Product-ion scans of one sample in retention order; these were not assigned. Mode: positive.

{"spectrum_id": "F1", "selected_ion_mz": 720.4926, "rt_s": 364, "mzs": [593.2609, 571.3361, 542.3250, 463.7646, 413.1969, 392.1587, 391.1639, 353.3147, 352.3199, 343.1395, 296.3015, 262.1445, 226.9477, 193.0824], "intensities": [24, 21, 21, 26, 25, 26, 60, 75, 100, 22, 23, 30, 23, 23]}

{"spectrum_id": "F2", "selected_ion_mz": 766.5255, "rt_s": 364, "mzs": [557.5950, 453.2037, 438.2593, 438.1925, 437.3643, 437.1906, 437.0855, 436.1834, 399.8352, 396.3452, 352.3159, 290.1485, 164.9174, 94.0609], "intensities": [10, 10, 11, 47, 11, 100, 13, 11, 12, 83, 11, 10, 12, 12]}

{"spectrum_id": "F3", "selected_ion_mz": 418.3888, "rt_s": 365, "mzs": [418.3866, 401.3783, 357.3559, 356.3484, 313.3238, 312.3233, 268.3134, 206.0345, 195.1501, 133.1008, 120.0837, 119.0780, 103.0862, 102.0850], "intensities": [99, 7, 6, 56, 33, 100, 6, 6, 7, 6, 6, 14, 6, 6]}

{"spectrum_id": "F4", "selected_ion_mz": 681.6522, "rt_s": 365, "mzs": [679.3787, 678.4586, 678.3755, 676.3615, 545.2985, 521.7801, 506.2056, 476.2898, 392.8641, 353.3210, 352.3164, 349.1765, 340.1788, 156.9821], "intensities": [34, 14, 54, 21, 16, 15, 15, 20, 14, 42, 100, 15, 18, 14]}

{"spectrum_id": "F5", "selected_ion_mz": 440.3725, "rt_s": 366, "mzs": [440.3673, 438.1905, 424.1385, 382.3619, 380.3429, 380.3146, 372.9867, 338.3353, 303.1132, 239.1223, 221.2675, 193.1623, 171.0907, 149.1209], "intensities": [100, 8, 6, 12, 7, 7, 7, 6, 7, 7, 6, 6, 6, 6]}

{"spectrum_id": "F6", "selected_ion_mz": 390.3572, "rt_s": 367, "mzs": [390.3556, 372.3570, 342.3330, 313.6931, 309.1743, 299.3130, 298.3069, 279.0127, 256.2951, 256.2582, 255.2292, 248.8898, 166.1028, 162.1074], "intensities": [27, 27, 49, 20, 24, 19, 100, 19, 19, 37, 20, 21, 38, 33]}

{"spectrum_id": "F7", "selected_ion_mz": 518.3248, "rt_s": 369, "mzs": [516.3217, 515.3154, 459.2516, 459.2466, 424.4712, 383.2937, 355.0230, 353.7721, 313.2721, 292.3047, 200.1937, 176.9873, 147.9863, 146.9738], "intensities": [82, 39, 59, 100, 28, 28, 31, 30, 49, 37, 27, 28, 40, 74]}

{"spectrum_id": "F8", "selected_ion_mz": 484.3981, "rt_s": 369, "mzs": [484.3967, 478.5725, 420.8024, 382.3579, 325.2180, 319.0796, 313.2673, 311.2493, 297.1343, 283.2765, 239.0458, 207.0956, 173.1112, 155.0835], "intensities": [100, 40, 40, 79, 43, 34, 37, 34, 37, 47, 44, 48, 37, 40]}

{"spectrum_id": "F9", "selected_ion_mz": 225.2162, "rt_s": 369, "mzs": [210.1084, 207.0469, 199.0580, 195.0948, 193.0050, 185.1104, 179.0604, 170.0756, 169.0387, 153.9829, 151.0174, 147.0269, 145.0889, 119.0782], "intensities": [44, 36, 39, 57, 43, 49, 100, 63, 39, 45, 38, 40, 36, 46]}

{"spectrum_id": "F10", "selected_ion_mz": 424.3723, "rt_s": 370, "mzs": [424.3672, 422.8453, 422.3564, 368.3524, 350.1183, 335.9795, 319.8369, 240.1944, 215.0936, 212.0639, 203.9068, 170.8958, 133.0573, 119.0781], "intensities": [42, 24, 100, 17, 18, 21, 18, 22, 18, 20, 28, 18, 22, 19]}

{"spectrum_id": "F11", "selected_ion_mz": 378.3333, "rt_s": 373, "mzs": [378.3342, 375.3572, 358.3855, 357.3464, 298.9370, 284.1909, 259.9807, 248.1464, 233.0786, 229.9696, 210.9525, 202.9560, 179.0776, 154.9347], "intensities": [100, 27, 28, 33, 36, 29, 25, 40, 26, 25, 57, 30, 27, 29]}

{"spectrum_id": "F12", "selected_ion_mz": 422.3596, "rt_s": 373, "mzs": [422.3582, 420.2871, 418.0677, 407.0801, 406.1694, 386.4663, 357.3467, 331.2115, 313.2457, 294.9977, 250.9341, 230.2503, 203.0580, 154.8926], "intensities": [100, 10, 9, 12, 11, 11, 11, 9, 11, 9, 13, 11, 11, 15]}

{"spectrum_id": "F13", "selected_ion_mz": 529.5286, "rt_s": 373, "mzs": [524.7607, 426.3926, 394.2967, 365.1135, 354.8988, 351.1420, 347.1456, 327.9356, 257.2625, 256.2590, 249.1566, 228.2350, 209.1820, 134.9989], "intensities": [19, 23, 19, 18, 22, 19, 21, 19, 31, 100, 19, 22, 18, 20]}

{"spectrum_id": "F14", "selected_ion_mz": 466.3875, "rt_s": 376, "mzs": [466.3841, 439.1758, 437.9675, 423.1885, 366.8566, 343.7842, 317.0282, 256.2855, 248.0242, 188.9629, 140.0737, 136.0643, 128.9445, 122.0666], "intensities": [100, 8, 9, 6, 8, 8, 7, 8, 10, 6, 8, 7, 7, 6]}

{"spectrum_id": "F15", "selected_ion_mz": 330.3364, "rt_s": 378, "mzs": [313.3225, 313.1961, 312.3190, 310.2980, 286.1427, 270.9527, 245.1124, 244.0109, 218.0563, 189.9322, 189.0613, 188.0750, 133.8431, 106.0812], "intensities": [28, 23, 100, 23, 27, 28, 22, 26, 27, 42, 34, 36, 45, 42]}

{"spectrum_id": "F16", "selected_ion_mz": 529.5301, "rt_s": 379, "mzs": [527.2839, 420.9608, 415.9305, 360.6714, 328.2850, 325.1599, 287.1904, 275.1511, 258.9102, 258.2639, 257.2675, 256.2599, 228.2277, 71.9628], "intensities": [35, 35, 36, 39, 32, 35, 42, 37, 35, 36, 32, 100, 41, 34]}

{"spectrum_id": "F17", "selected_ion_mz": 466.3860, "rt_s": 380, "mzs": [466.3840, 464.2997, 457.5216, 451.9680, 417.9095, 409.2752, 385.2006, 338.9911, 338.2955, 327.3058, 325.3219, 274.0964, 250.1377, 200.0951], "intensities": [100, 24, 24, 31, 24, 27, 24, 29, 22, 28, 24, 30, 28, 21]}

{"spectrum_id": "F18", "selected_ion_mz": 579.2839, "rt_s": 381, "mzs": [518.3503, 452.2049, 354.2712, 353.2644, 348.7158, 313.2671, 301.1237, 256.8435, 238.0347, 230.8880, 176.0396, 173.0745, 115.0399, 107.9854], "intensities": [24, 28, 33, 100, 24, 26, 29, 27, 25, 33, 25, 24, 25, 27]}

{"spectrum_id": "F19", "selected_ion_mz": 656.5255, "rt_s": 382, "mzs": [638.2975, 636.4391, 582.2724, 548.4432, 524.8792, 390.2655, 381.3868, 381.3524, 380.3454, 379.3329, 379.2208, 378.3305, 344.1384, 299.1588], "intensities": [47, 19, 17, 17, 17, 19, 17, 25, 100, 30, 37, 80, 17, 27]}

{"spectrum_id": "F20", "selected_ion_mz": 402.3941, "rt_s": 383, "mzs": [402.3931, 400.3706, 384.3821, 369.1354, 342.8076, 340.3539, 339.3459, 338.3371, 285.2687, 283.2594, 270.2713, 114.0177, 102.1008, 102.0840], "intensities": [79, 39, 21, 19, 13, 100, 23, 59, 14, 19, 22, 14, 13, 23]}

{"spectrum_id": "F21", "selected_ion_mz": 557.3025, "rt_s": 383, "mzs": [555.1266, 479.2687, 473.1168, 313.2674, 304.1193, 284.3022, 279.1126, 256.2595, 234.0822, 210.1213, 204.9308, 194.1148, 190.9896, 81.0899], "intensities": [51, 40, 44, 78, 41, 74, 47, 100, 43, 41, 45, 42, 42, 38]}

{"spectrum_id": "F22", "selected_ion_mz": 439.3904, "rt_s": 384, "mzs": [439.3889, 437.2010, 419.3430, 419.1727, 380.3153, 372.1659, 361.0240, 323.2265, 321.9186, 273.0241, 265.2564, 246.9106, 215.7714, 150.0435], "intensities": [65, 36, 51, 42, 100, 37, 47, 39, 36, 35, 38, 37, 40, 35]}

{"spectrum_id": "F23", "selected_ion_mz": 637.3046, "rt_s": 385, "mzs": [637.2966, 582.2393, 581.2446, 526.1804, 422.3648, 385.2323, 371.1571, 337.1223, 303.1907, 291.2344, 195.0699, 179.1047, 132.9863, 129.0940], "intensities": [52, 95, 100, 54, 56, 47, 54, 53, 47, 45, 52, 54, 53, 52]}

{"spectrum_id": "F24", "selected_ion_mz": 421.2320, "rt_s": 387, "mzs": [421.2261, 419.2728, 419.1705, 387.1491, 370.3789, 360.8609, 348.8533, 321.1390, 270.2777, 222.0469, 221.0503, 203.0415, 146.9767, 142.9399], "intensities": [78, 37, 76, 26, 30, 22, 24, 37, 21, 20, 100, 22, 92, 23]}

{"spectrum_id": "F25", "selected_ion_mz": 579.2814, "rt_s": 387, "mzs": [431.3274, 428.4316, 396.9366, 364.9086, 354.2656, 353.2661, 348.7047, 313.2671, 287.9398, 249.0005, 231.9897, 230.9886, 149.0157, 96.0805], "intensities": [13, 12, 11, 13, 27, 100, 14, 21, 12, 28, 12, 37, 21, 12]}

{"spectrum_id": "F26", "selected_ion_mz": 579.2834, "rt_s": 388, "mzs": [576.3885, 393.1409, 368.0436, 354.2700, 353.2622, 345.1994, 331.8571, 282.3465, 249.0047, 241.2412, 240.2379, 230.9940, 115.0293, 96.1021], "intensities": [7, 7, 7, 39, 100, 9, 7, 6, 18, 8, 7, 19, 8, 7]}

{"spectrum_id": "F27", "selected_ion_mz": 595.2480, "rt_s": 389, "mzs": [595.2438, 593.4795, 507.0215, 457.7605, 451.0893, 399.1639, 357.0242, 343.1508, 324.0281, 296.2024, 282.9731, 276.9832, 103.9326, 70.8851], "intensities": [100, 25, 25, 27, 24, 25, 25, 25, 25, 25, 73, 27, 25, 25]}

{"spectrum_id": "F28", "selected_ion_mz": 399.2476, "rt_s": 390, "mzs": [384.3788, 340.3546, 339.3408, 305.1404, 283.2647, 243.0644, 239.0949, 226.9416, 164.1340, 132.0951, 129.0826, 121.0533, 113.9583, 93.0506], "intensities": [18, 100, 13, 13, 16, 12, 12, 13, 12, 24, 14, 12, 13, 14]}

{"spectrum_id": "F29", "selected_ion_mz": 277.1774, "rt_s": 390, "mzs": [248.1342, 236.1629, 235.1650, 229.0415, 219.1392, 198.0123, 180.1062, 179.1036, 173.1216, 159.0832, 149.0142, 142.0754, 130.9907, 68.9418], "intensities": [39, 48, 85, 39, 42, 43, 41, 47, 41, 61, 100, 56, 52, 43]}

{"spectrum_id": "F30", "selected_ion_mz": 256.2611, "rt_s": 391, "mzs": [216.0134, 191.0555, 183.0827, 167.9228, 148.9678, 147.0243, 141.0620, 130.1220, 119.0801, 116.1006, 112.9811, 102.0886, 48.0147], "intensities": [49, 68, 75, 100, 61, 58, 57, 45, 58, 91, 54, 48, 80]}

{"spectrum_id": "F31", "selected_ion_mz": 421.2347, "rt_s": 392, "mzs": [421.2343, 419.2802, 419.1740, 405.1555, 402.1177, 383.1473, 375.2301, 327.3449, 321.1414, 318.1237, 295.0625, 270.2689, 258.8943, 164.1006], "intensities": [26, 68, 66, 100, 31, 26, 28, 26, 31, 26, 28, 28, 28, 26]}

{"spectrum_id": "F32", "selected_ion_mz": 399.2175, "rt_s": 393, "mzs": [384.3838, 340.3572, 338.3463, 335.1737, 281.0870, 279.9041, 264.2001, 199.0999, 178.9818, 146.1162, 133.0571, 109.0548, 85.9702, 51.0264], "intensities": [71, 100, 31, 25, 28, 26, 28, 26, 37, 30, 27, 25, 34, 24]}

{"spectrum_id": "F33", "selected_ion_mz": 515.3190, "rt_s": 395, "mzs": [515.3173, 434.2535, 408.1409, 385.1263, 356.3511, 353.2672, 341.3027, 311.9233, 263.1342, 259.0674, 143.0113, 140.0611, 122.0909, 46.0214], "intensities": [100, 9, 10, 7, 9, 14, 16, 7, 9, 9, 8, 8, 9, 11]}

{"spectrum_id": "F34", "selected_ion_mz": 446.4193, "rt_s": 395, "mzs": [446.4185, 444.3970, 434.8259, 385.3880, 384.3783, 342.3658, 341.3585, 340.3534, 300.9151, 287.2380, 276.8802, 273.0006, 149.0409, 147.1113], "intensities": [100, 36, 25, 48, 98, 24, 24, 55, 25, 25, 24, 28, 29, 29]}

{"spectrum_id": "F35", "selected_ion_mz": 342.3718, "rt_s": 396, "mzs": [342.3689, 324.3572, 300.3558, 298.3352, 283.2611, 267.0274, 252.9836, 218.0417, 202.2139, 184.2070, 174.1781, 156.1679, 151.0635, 122.0885], "intensities": [100, 9, 7, 8, 32, 8, 8, 10, 9, 7, 23, 8, 8, 7]}

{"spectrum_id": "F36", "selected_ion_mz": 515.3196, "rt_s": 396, "mzs": [515.3177, 496.4138, 440.9953, 437.2182, 372.1763, 353.2634, 341.2214, 337.2821, 333.8853, 308.1046, 292.1273, 282.9177, 276.0494, 185.0505], "intensities": [100, 12, 12, 8, 8, 10, 10, 9, 10, 9, 9, 12, 9, 8]}

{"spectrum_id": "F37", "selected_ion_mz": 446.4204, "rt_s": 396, "mzs": [446.4219, 429.4157, 428.4145, 404.1548, 388.7105, 385.3839, 384.3797, 382.3625, 360.2861, 340.3516, 312.2498, 297.7067, 263.1726, 259.9260], "intensities": [100, 39, 34, 30, 34, 54, 49, 30, 34, 80, 31, 34, 32, 29]}

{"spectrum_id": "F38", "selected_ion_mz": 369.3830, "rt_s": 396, "mzs": [346.9379, 341.2288, 325.3246, 324.3232, 324.2708, 324.1777, 306.8905, 275.0719, 230.9329, 230.2381, 137.1246, 122.9563, 121.0290, 75.0107], "intensities": [6, 6, 36, 100, 7, 11, 10, 6, 6, 6, 10, 6, 6, 6]}

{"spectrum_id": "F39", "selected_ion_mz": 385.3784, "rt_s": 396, "mzs": [359.1880, 342.9730, 325.3620, 325.3243, 324.3552, 324.3210, 324.2744, 295.1821, 240.9007, 226.2015, 203.0154, 161.1322, 156.1730, 133.0594], "intensities": [17, 19, 15, 48, 41, 100, 19, 14, 11, 14, 11, 13, 17, 15]}

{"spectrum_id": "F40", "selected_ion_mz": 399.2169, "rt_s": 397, "mzs": [384.3777, 382.3099, 382.1752, 341.3550, 340.4128, 340.3535, 339.3399, 302.9226, 292.1506, 262.0050, 171.1268, 159.0124, 146.1135, 88.0710], "intensities": [14, 3, 3, 3, 3, 100, 3, 4, 3, 3, 3, 3, 3, 3]}

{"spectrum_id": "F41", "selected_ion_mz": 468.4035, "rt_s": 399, "mzs": [468.4015, 451.1890, 436.5150, 405.2391, 370.1904, 321.0114, 304.0910, 278.9060, 240.9406, 211.0968, 194.9330, 193.0763, 192.1017, 121.0924], "intensities": [100, 14, 15, 15, 15, 19, 16, 15, 20, 24, 18, 14, 14, 16]}

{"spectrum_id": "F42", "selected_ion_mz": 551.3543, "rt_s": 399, "mzs": [551.3537, 549.3795, 509.1005, 493.1079, 451.3539, 450.1585, 437.2137, 420.1892, 377.1128, 284.3012, 274.1781, 179.0268, 164.9094, 133.0753], "intensities": [100, 27, 25, 29, 23, 22, 26, 23, 25, 22, 24, 29, 24, 22]}

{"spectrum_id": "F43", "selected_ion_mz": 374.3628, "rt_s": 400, "mzs": [374.3627, 371.3365, 356.3487, 327.8781, 326.3394, 312.3223, 229.0654, 185.1291, 184.1208, 123.1109, 118.0779, 113.1229, 105.0612, 104.0638], "intensities": [58, 14, 19, 16, 100, 18, 14, 13, 16, 14, 31, 17, 16, 17]}

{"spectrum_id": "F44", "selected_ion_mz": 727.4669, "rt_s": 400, "mzs": [727.4584, 711.8705, 694.0679, 682.7665, 399.2300, 385.3331, 382.8376, 359.1431, 336.2528, 335.1191, 306.8699, 289.0244, 205.1444, 147.1112], "intensities": [100, 28, 27, 37, 32, 31, 31, 28, 28, 30, 28, 26, 33, 28]}

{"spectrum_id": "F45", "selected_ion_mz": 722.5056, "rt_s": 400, "mzs": [594.5403, 553.5012, 520.9714, 441.2948, 393.2411, 335.2503, 335.0973, 292.2330, 291.2257, 283.1790, 246.1541, 209.1102, 177.1068, 133.0794], "intensities": [41, 47, 52, 51, 71, 75, 43, 78, 71, 48, 43, 68, 72, 100]}

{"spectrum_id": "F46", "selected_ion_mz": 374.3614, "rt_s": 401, "mzs": [374.3622, 356.3448, 348.2323, 341.2176, 328.3498, 327.3360, 326.3404, 312.3157, 259.0894, 218.9120, 159.8165, 122.0772, 118.9542, 118.0791], "intensities": [14, 46, 19, 16, 20, 18, 100, 15, 12, 14, 12, 17, 15, 17]}

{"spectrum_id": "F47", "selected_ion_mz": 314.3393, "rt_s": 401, "mzs": [312.3516, 298.0808, 296.3384, 284.1303, 268.2185, 256.2614, 253.0690, 218.0974, 209.0034, 201.0809, 187.1049, 166.0740, 149.0188, 143.0777], "intensities": [33, 24, 39, 40, 27, 29, 20, 30, 31, 35, 31, 39, 100, 27]}

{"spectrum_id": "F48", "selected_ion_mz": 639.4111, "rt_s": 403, "mzs": [639.4075, 582.2516, 581.2320, 575.2124, 446.1323, 383.1915, 378.0060, 368.9897, 363.1580, 353.2737, 322.9500, 312.8300, 311.2134, 145.1197], "intensities": [100, 54, 52, 31, 32, 36, 37, 37, 31, 31, 31, 33, 33, 30]}

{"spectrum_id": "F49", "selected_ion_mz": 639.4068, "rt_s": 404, "mzs": [639.4108, 637.3571, 583.2567, 581.2436, 567.1672, 526.1777, 525.1916, 393.0884, 373.1787, 364.3685, 227.2590, 173.1082, 143.0825, 133.0066], "intensities": [100, 22, 34, 44, 26, 36, 32, 23, 28, 23, 24, 21, 23, 21]}

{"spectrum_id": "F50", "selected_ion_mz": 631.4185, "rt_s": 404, "mzs": [507.2440, 447.2593, 438.2005, 387.1861, 363.9281, 353.2635, 349.1686, 302.2451, 301.1382, 273.2252, 226.9419, 209.1118, 194.1118, 108.9508], "intensities": [24, 23, 28, 25, 23, 88, 26, 83, 100, 26, 24, 32, 26, 24]}

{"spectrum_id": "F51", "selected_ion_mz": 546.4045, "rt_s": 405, "mzs": [529.3645, 378.2072, 337.2893, 291.2296, 273.2212, 268.2186, 263.1221, 248.2246, 247.2019, 209.1099, 159.0728, 133.0814, 129.0869, 119.0771], "intensities": [41, 42, 38, 71, 43, 38, 50, 47, 64, 71, 41, 96, 48, 100]}

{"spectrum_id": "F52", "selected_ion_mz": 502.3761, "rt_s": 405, "mzs": [502.3753, 500.4113, 367.3480, 293.2094, 292.2495, 291.2280, 276.9259, 265.1935, 248.2057, 201.1972, 200.1972, 166.0894, 121.0589, 107.0876], "intensities": [100, 21, 21, 24, 27, 21, 22, 25, 19, 60, 92, 22, 19, 21]}

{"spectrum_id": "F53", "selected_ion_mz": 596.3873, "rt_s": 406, "mzs": [596.3884, 593.3029, 517.3893, 473.3150, 434.9162, 353.2773, 345.0872, 319.2280, 311.1572, 308.1358, 307.9193, 262.1245, 254.9143, 217.1522], "intensities": [100, 86, 62, 59, 57, 71, 61, 57, 60, 56, 71, 75, 79, 77]}

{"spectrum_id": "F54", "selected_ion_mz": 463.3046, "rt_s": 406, "mzs": [463.3016, 458.9516, 449.7871, 443.1535, 437.1929, 420.1770, 385.2895, 331.2075, 284.2979, 280.1967, 262.1567, 186.0829, 165.0755, 131.0632], "intensities": [100, 7, 9, 7, 12, 8, 9, 8, 8, 10, 8, 9, 8, 8]}

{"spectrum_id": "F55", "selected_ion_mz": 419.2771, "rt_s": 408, "mzs": [419.2742, 383.1523, 375.4500, 321.1366, 298.9337, 293.1274, 251.0098, 240.9070, 221.0487, 216.0516, 177.1261, 172.9383, 171.0558, 165.0016], "intensities": [100, 8, 7, 7, 8, 7, 7, 7, 7, 8, 7, 7, 7, 7]}

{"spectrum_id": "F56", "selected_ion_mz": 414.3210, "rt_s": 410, "mzs": [370.1685, 357.2381, 350.2371, 331.2135, 311.2913, 291.2255, 247.2043, 200.9234, 165.0887, 148.0831, 134.0806, 121.0597, 112.9834, 98.9728], "intensities": [45, 45, 50, 100, 45, 44, 47, 44, 53, 47, 45, 92, 53, 53]}

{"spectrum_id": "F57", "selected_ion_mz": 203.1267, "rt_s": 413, "mzs": [201.1320, 196.9804, 188.1243, 182.9563, 173.1424, 161.0919, 152.9500, 134.9874, 132.1041, 112.9833, 106.9622, 102.9388, 97.0580, 50.0179], "intensities": [85, 87, 92, 74, 74, 84, 100, 92, 100, 90, 97, 67, 66, 80]}

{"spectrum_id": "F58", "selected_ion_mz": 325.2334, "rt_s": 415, "mzs": [307.1629, 287.0122, 281.2607, 268.2907, 261.0342, 214.9040, 209.0441, 197.0727, 186.2219, 176.9939, 121.0993, 119.0794], "intensities": [12, 48, 71, 82, 38, 74, 59, 91, 100, 65, 76, 82]}

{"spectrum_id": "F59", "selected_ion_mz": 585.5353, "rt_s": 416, "mzs": [489.7704, 454.8129, 397.3608, 314.8643, 312.3180, 306.1943, 305.2634, 304.2582, 302.2382, 284.2885, 270.2782, 257.2677, 256.2656, 227.1185], "intensities": [18, 20, 20, 19, 17, 18, 29, 100, 30, 19, 33, 19, 18, 21]}

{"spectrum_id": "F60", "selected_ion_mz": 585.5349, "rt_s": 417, "mzs": [454.1891, 351.2203, 312.3177, 305.2622, 304.2560, 302.2434, 301.1459, 284.2835, 271.2871, 270.2727, 257.2645, 231.2174, 184.0397, 105.0306], "intensities": [27, 27, 20, 26, 100, 37, 21, 22, 21, 27, 20, 20, 23, 24]}

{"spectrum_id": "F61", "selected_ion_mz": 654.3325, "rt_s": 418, "mzs": [639.3361, 638.2991, 637.3036, 599.2610, 582.2513, 581.2404, 580.8043, 469.1306, 437.2350, 382.8452, 366.6585, 324.1062, 295.1036, 279.2121], "intensities": [30, 61, 100, 42, 42, 62, 28, 33, 29, 28, 30, 28, 28, 30]}

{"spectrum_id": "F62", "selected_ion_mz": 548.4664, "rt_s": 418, "mzs": [548.4625, 421.2467, 322.9002, 305.2617, 291.2303, 271.2903, 270.2771, 263.1275, 220.1857, 219.1651, 164.0726, 135.0821, 133.0548, 119.0801], "intensities": [100, 27, 23, 25, 23, 24, 35, 45, 32, 23, 31, 28, 25, 35]}

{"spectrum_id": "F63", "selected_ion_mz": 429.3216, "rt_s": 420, "mzs": [429.3195, 349.2359, 331.2117, 313.2141, 312.2922, 311.2918, 295.1994, 267.1805, 256.2569, 247.2353, 238.1051, 213.9366, 199.0971, 151.1493], "intensities": [100, 21, 18, 17, 26, 75, 18, 25, 19, 16, 25, 22, 17, 18]}

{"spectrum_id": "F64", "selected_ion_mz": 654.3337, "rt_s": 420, "mzs": [648.8463, 638.3193, 637.3077, 621.4116, 581.2438, 523.1625, 389.0247, 375.1764, 371.1717, 370.2408, 369.1850, 325.2643, 322.2643, 282.8945], "intensities": [45, 76, 100, 39, 55, 35, 35, 35, 35, 46, 45, 44, 61, 35]}

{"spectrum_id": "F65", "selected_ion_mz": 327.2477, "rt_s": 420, "mzs": [311.1927, 295.1986, 237.9026, 209.2080, 189.0341, 187.2202, 183.1125, 172.9435, 171.0023, 149.1283, 149.0092, 143.0826, 130.0495, 98.9747], "intensities": [31, 38, 24, 19, 45, 100, 53, 40, 33, 19, 36, 25, 29, 37]}

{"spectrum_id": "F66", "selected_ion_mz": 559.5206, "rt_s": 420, "mzs": [519.2698, 488.3709, 441.4178, 426.1735, 385.9503, 344.9769, 304.2559, 284.2864, 278.2462, 270.2886, 270.2657, 257.2675, 256.2592, 209.0842], "intensities": [20, 21, 26, 24, 19, 22, 23, 18, 21, 18, 24, 20, 100, 19]}

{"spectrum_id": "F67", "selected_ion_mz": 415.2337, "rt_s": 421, "mzs": [332.2045, 331.2140, 315.2278, 313.2009, 308.1677, 299.1573, 194.9889, 184.2017, 164.1084, 159.0730, 146.0225, 130.9792, 105.0652, 47.0544], "intensities": [36, 100, 48, 67, 43, 43, 51, 36, 48, 36, 37, 40, 46, 38]}

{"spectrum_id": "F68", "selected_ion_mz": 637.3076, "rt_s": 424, "mzs": [582.2447, 581.2420, 547.5255, 525.1802, 502.1888, 355.2681, 354.2655, 353.2623, 324.2564, 309.1971, 305.2636, 304.2572, 162.7982, 158.0957], "intensities": [49, 53, 15, 27, 16, 20, 45, 100, 16, 60, 21, 53, 16, 16]}

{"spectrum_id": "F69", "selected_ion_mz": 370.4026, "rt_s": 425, "mzs": [370.4023, 326.1544, 324.3186, 314.3556, 311.2872, 297.1747, 265.0057, 233.0298, 230.2438, 202.2088, 160.9554, 143.8260, 130.9914, 112.0209], "intensities": [100, 12, 28, 12, 12, 12, 12, 13, 21, 14, 11, 14, 12, 15]}

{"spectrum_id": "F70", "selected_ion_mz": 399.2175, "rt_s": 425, "mzs": [357.6550, 340.3502, 331.2150, 313.1688, 312.1617, 307.0230, 286.2976, 268.2968, 194.9304, 162.0224, 159.0032, 157.9971, 129.0168, 85.0355], "intensities": [17, 18, 18, 30, 20, 18, 19, 18, 17, 19, 100, 20, 19, 20]}

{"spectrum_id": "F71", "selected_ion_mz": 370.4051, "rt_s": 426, "mzs": [370.4033, 324.3174, 274.0894, 269.1807, 254.2986, 235.1363, 230.2435, 223.0497, 202.2118, 196.1239, 174.1833, 162.9455, 145.0119, 94.0685], "intensities": [100, 11, 11, 12, 11, 13, 40, 11, 15, 12, 11, 14, 11, 10]}

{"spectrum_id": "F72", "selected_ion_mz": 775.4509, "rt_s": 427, "mzs": [641.1608, 585.7245, 573.8918, 445.1960, 441.2970, 414.9412, 402.2389, 401.2604, 401.2160, 400.2195, 399.2184, 366.0987, 313.1823, 310.8312], "intensities": [17, 15, 15, 18, 14, 18, 19, 17, 15, 17, 100, 16, 34, 14]}

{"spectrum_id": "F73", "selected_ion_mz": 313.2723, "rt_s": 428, "mzs": [311.1364, 310.7890, 275.2468, 272.0675, 256.2584, 250.9341, 222.0584, 199.1026, 172.1254, 161.0892, 157.0568, 132.0972, 107.0445], "intensities": [42, 31, 47, 74, 100, 89, 71, 65, 94, 73, 48, 63, 85]}

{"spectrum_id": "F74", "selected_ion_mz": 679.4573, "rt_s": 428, "mzs": [488.2563, 399.2137, 353.2620, 350.1775, 349.1740, 349.1353, 341.3207, 336.2562, 314.2816, 302.2414, 263.1974, 262.9209, 261.0435, 166.1100], "intensities": [11, 18, 100, 15, 63, 13, 13, 11, 11, 12, 11, 17, 10, 12]}

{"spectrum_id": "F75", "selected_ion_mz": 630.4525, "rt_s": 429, "mzs": [452.1789, 353.2604, 350.1854, 349.1713, 345.2169, 339.0712, 304.2536, 303.2474, 302.2430, 301.0907, 297.3224, 256.2616, 171.1037, 163.1259], "intensities": [23, 100, 27, 44, 23, 30, 57, 27, 62, 24, 23, 25, 24, 24]}

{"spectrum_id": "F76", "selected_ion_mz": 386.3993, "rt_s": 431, "mzs": [386.3965, 368.3707, 357.2298, 356.8839, 356.0350, 339.3715, 325.9100, 324.3223, 257.2193, 146.9976, 141.9826, 128.9761, 109.0921, 106.0804], "intensities": [100, 23, 23, 22, 23, 19, 30, 25, 24, 21, 18, 19, 19, 27]}

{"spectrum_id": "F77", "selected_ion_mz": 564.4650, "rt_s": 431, "mzs": [561.3954, 547.4648, 509.4014, 503.0986, 464.1920, 443.1661, 371.8461, 355.2283, 292.9677, 284.1235, 271.2764, 270.2744, 237.1387, 215.1077], "intensities": [49, 43, 42, 42, 48, 58, 40, 44, 45, 42, 100, 64, 41, 41]}

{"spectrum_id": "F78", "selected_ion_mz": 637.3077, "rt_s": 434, "mzs": [637.3022, 582.2492, 581.2436, 525.1772, 422.6975, 354.2671, 353.2627, 337.0265, 309.1988, 304.2582, 303.2418, 303.1345, 260.8443, 256.2640], "intensities": [34, 35, 72, 13, 10, 24, 100, 13, 12, 21, 16, 11, 11, 11]}

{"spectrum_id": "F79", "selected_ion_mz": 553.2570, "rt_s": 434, "mzs": [553.2524, 439.1799, 437.2100, 429.0738, 305.8772, 299.9182, 297.1578, 288.9160, 271.1134, 256.2664, 226.0760, 220.9274, 146.9833, 129.9814], "intensities": [100, 25, 32, 31, 27, 26, 24, 24, 31, 25, 25, 25, 28, 25]}

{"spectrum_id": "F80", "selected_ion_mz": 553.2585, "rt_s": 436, "mzs": [553.2560, 528.3077, 509.2536, 431.3268, 420.1774, 387.7775, 366.1786, 325.1635, 315.1287, 256.2550, 164.0420, 141.0171, 133.0777, 107.9604], "intensities": [100, 19, 20, 23, 18, 26, 21, 18, 20, 20, 22, 21, 21, 22]}

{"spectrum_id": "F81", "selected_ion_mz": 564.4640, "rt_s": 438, "mzs": [564.4662, 561.2514, 546.4483, 525.3721, 508.3924, 447.0959, 401.1771, 380.1759, 349.1654, 310.2705, 271.2784, 270.2777, 237.1545, 192.0139], "intensities": [100, 20, 19, 20, 23, 22, 22, 20, 18, 18, 26, 36, 18, 19]}

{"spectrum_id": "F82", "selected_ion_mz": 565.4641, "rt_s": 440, "mzs": [509.4001, 470.8516, 439.1758, 437.1851, 359.8785, 343.0468, 304.2510, 271.2737, 270.2774, 265.1380, 237.1114, 221.1078, 200.1174, 139.0629], "intensities": [47, 41, 36, 37, 55, 39, 37, 100, 63, 40, 41, 71, 37, 42]}

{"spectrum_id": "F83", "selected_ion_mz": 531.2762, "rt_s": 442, "mzs": [386.2318, 364.2739, 289.1596, 283.1187, 263.1179, 260.9279, 255.2133, 255.1180, 228.2317, 214.9213, 180.0854, 133.9583, 120.8869, 119.0806], "intensities": [47, 53, 53, 41, 42, 62, 43, 41, 100, 39, 68, 46, 42, 55]}

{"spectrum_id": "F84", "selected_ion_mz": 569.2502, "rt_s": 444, "mzs": [569.2491, 566.4850, 541.1014, 499.1794, 392.9070, 372.8751, 353.2662, 290.2057, 287.1937, 270.2748, 262.1117, 242.0631, 182.0906, 107.0506], "intensities": [100, 13, 12, 11, 13, 11, 13, 13, 11, 23, 11, 13, 12, 12]}

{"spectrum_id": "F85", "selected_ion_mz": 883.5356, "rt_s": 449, "mzs": [881.5219, 856.8289, 837.4825, 638.0508, 612.9196, 604.2275, 554.2604, 553.2542, 434.8749, 379.9425, 354.2653, 251.1294, 226.9421, 129.9836], "intensities": [24, 28, 25, 22, 21, 23, 51, 100, 26, 49, 28, 38, 24, 24]}

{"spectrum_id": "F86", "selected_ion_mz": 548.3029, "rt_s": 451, "mzs": [546.3985, 493.8730, 490.4171, 437.2039, 395.2017, 377.2600, 337.2675, 268.2187, 263.1230, 221.1314, 207.0494, 144.0384, 119.0778, 107.0795], "intensities": [18, 18, 18, 26, 19, 17, 17, 20, 18, 19, 18, 21, 100, 19]}

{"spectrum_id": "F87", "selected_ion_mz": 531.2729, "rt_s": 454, "mzs": [428.1231, 409.2835, 404.4958, 364.7721, 279.2448, 278.2426, 273.1422, 272.1797, 174.9880, 133.0585, 129.9771, 119.0780, 114.8394, 108.0889], "intensities": [16, 16, 16, 16, 26, 100, 15, 15, 15, 15, 15, 29, 19, 15]}

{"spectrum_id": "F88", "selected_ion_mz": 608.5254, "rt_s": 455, "mzs": [576.4116, 549.6558, 537.4800, 432.3402, 369.3121, 357.3169, 354.2672, 353.3574, 353.2646, 338.3393, 278.2430, 255.2294, 215.1227, 133.0618], "intensities": [5, 4, 4, 4, 5, 6, 13, 7, 100, 5, 12, 5, 4, 5]}

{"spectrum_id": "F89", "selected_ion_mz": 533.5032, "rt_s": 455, "mzs": [486.1665, 419.1426, 358.1071, 323.7412, 323.2581, 281.2473, 278.2435, 277.1715, 256.2609, 205.0334, 194.0428, 121.0927, 120.0801, 119.0797], "intensities": [21, 22, 16, 18, 17, 20, 100, 17, 34, 20, 16, 21, 20, 39]}

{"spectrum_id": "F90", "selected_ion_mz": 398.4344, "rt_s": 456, "mzs": [398.4305, 369.1508, 349.2174, 321.9110, 319.1220, 312.2115, 287.1200, 263.1277, 259.2724, 258.2802, 231.2448, 230.2431, 135.9763, 135.0730], "intensities": [100, 9, 8, 8, 8, 8, 11, 10, 8, 8, 10, 27, 9, 8]}

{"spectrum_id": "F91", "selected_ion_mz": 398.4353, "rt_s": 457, "mzs": [398.4317, 381.4289, 380.4309, 359.2441, 336.2411, 267.1571, 230.2463, 226.2521, 198.9002, 184.2094, 161.0256, 129.9812, 112.0734, 91.0479], "intensities": [100, 9, 9, 9, 8, 11, 22, 8, 8, 10, 14, 9, 9, 10]}

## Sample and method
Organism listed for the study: Bacteria
Mass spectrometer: maXis
Sample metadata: material: bacterial culture; health: cystic fibrosis; medium: ISP2; method: maXis LC-MS/MS
Dataset: CF sputum bacterial isolates
